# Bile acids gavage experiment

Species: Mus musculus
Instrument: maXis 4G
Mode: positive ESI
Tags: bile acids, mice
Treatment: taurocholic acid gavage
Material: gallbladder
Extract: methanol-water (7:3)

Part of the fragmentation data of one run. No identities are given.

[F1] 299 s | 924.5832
strong (>30%): 922.009
medium (5-30%): 462.264 463.267 480.281 498.289 923.009
weak (<5%): 319.256 337.258 464.267 481.290 482.281 516.294

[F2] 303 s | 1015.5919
strong (>30%): 462.267 480.276 498.280
medium (5-30%): 337.247 463.268 464.276 465.283 481.277 499.281 516.298 517.295 538.273 539.291 560.255

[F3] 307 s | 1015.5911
strong (>30%): 462.267 464.280 480.276 481.279 482.288 498.286 499.287 516.297
medium (5-30%): 337.249 463.269 483.288 500.292 517.300 1015.596

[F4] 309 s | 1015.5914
strong (>30%): 462.267 463.269 464.283 480.277 481.277 482.294 498.289 499.285 500.298 516.299
medium (5-30%): 337.249 465.278 517.302 1015.601

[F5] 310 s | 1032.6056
strong (>30%): 462.263 463.269 480.276 498.287 516.298
medium (5-30%): 464.274 481.276 482.284 499.291 500.294 517.303 533.318 538.282 1015.593

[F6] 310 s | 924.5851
strong (>30%): 922.009
medium (5-30%): 462.269 464.278 480.279 923.016
weak (<5%): 126.024 463.272 465.268 480.231 481.283 482.276 498.284 516.295 921.873

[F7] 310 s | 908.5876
strong (>30%): 464.279 465.285
medium (5-30%): 102.059 136.077 184.076 205.157 215.181 431.277 480.279 482.291 483.290 500.304 540.273 548.184

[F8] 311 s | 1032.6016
strong (>30%): 462.265 480.275 498.288 499.293 516.300
medium (5-30%): 463.269 464.281 481.278 482.293 500.292 517.302 533.323 538.274 1032.595

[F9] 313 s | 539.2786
strong (>30%): 148.006 484.249
medium (5-30%): 295.204 337.256 359.234 377.235 395.255 396.256 413.261 414.271 485.258 486.262 502.255 520.260

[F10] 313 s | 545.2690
strong (>30%): 159.121 538.240 545.273
medium (5-30%): 114.062 148.005 213.124 226.177 253.207 462.275 464.273 480.471 486.278 526.259 539.252

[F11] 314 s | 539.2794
strong (>30%): 148.006 413.264
medium (5-30%): 337.249 359.232 395.254 396.261 414.272 484.251 485.250 486.254 502.259 503.258 520.233 520.276

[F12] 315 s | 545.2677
strong (>30%): 518.207 538.245 545.266
medium (5-30%): 148.002 163.083 208.065 213.165 242.013 337.176 418.294 462.268 489.026 535.199 539.244

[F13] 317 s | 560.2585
strong (>30%): 560.264
medium (5-30%): 133.041 135.126 145.105 178.106 199.152 203.144 243.223 279.093 337.247 339.278 345.280 457.321 504.314

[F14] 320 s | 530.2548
strong (>30%): 337.253 462.266
medium (5-30%): 126.023 159.121 161.136 199.146 208.064 213.165 227.143 241.200 319.239 399.320 463.275 480.277

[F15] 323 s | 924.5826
strong (>30%): 922.011
medium (5-30%): 462.265 463.271 464.276 480.278 481.277 482.292 498.285 500.298 516.296 923.012
weak (<5%): 337.252 499.299 517.315

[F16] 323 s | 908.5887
strong (>30%): 464.279
medium (5-30%): 354.172 465.292 482.297 483.292 500.303 501.310 502.315
weak (<5%): 129.105 136.072 339.267 442.226 499.233 906.999

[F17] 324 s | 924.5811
strong (>30%): 922.009
medium (5-30%): 462.268 480.278 498.287 923.011
weak (<5%): 463.269 464.278 481.277 482.290 499.288 500.302 516.303 517.307 921.898

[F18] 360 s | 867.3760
strong (>30%): 453.165
medium (5-30%): 454.169 455.165
weak (<5%): 97.067 120.096 133.107 184.074 415.189 437.190 453.040 466.295 665.271 690.311 731.820

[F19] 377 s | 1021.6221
strong (>30%): 184.074 520.336
medium (5-30%): 521.338 522.339 542.318
weak (<5%): 104.111 185.072 361.268 483.245 502.321 524.263 525.271 543.314 544.316

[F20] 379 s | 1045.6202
strong (>30%): 184.074 520.336 544.341
medium (5-30%): 185.074 385.272 483.242 521.347 522.340 542.324 543.323 545.340 546.352 566.321 567.330

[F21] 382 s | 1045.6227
strong (>30%): 184.073 520.338 521.342 542.320
medium (5-30%): 104.112 502.323 522.343 543.324 544.341 566.318
weak (<5%): 483.244 545.343 548.277 567.325

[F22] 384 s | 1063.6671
strong (>30%): 104.110 520.338 542.320 544.338 1063.664
medium (5-30%): 184.074 483.256 521.342 522.344 543.323 545.340 566.320 624.452 1061.666

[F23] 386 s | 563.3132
strong (>30%): 104.111 507.247
medium (5-30%): 105.115 184.076 383.258 508.251
weak (<5%): 137.137 146.983 165.997 361.284 439.003 460.849 494.295 498.228

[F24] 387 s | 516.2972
strong (>30%): 184.075
medium (5-30%): 86.104 104.113 125.001 140.068 258.114 337.252 464.289
weak (<5%): 119.089 146.986 159.117 267.175 459.250 473.206

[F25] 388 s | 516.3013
strong (>30%): 146.985 184.074 313.273
medium (5-30%): 86.101 98.987 104.112 164.994 257.244 275.257 314.278 459.243 460.247
weak (<5%): 95.087 125.004

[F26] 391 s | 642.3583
strong (>30%): 339.289 340.290
medium (5-30%): 140.069 151.078 152.072 175.126 188.090 206.103 283.017 294.076 322.271 540.306 558.330 606.339

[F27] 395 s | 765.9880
strong (>30%): 518.323
medium (5-30%): 104.112 459.246 519.321 520.320
weak (<5%): 86.100 105.113 156.107 351.137 460.250 496.338 579.557 734.415

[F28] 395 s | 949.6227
strong (>30%): 104.112 496.333 518.321
medium (5-30%): 184.074 459.248 460.233 461.258 497.348 498.357 519.319 649.510
weak (<5%): 205.118 342.288 603.329

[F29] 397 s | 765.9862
strong (>30%): 518.317 519.325
medium (5-30%): 104.110 197.118 379.172 459.243 496.338 542.312 585.395
weak (<5%): 135.003 282.971 448.269 498.338 520.330

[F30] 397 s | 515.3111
strong (>30%): 104.111 459.247
medium (5-30%): 146.984 460.251
weak (<5%): 86.102 105.111 313.274 314.280
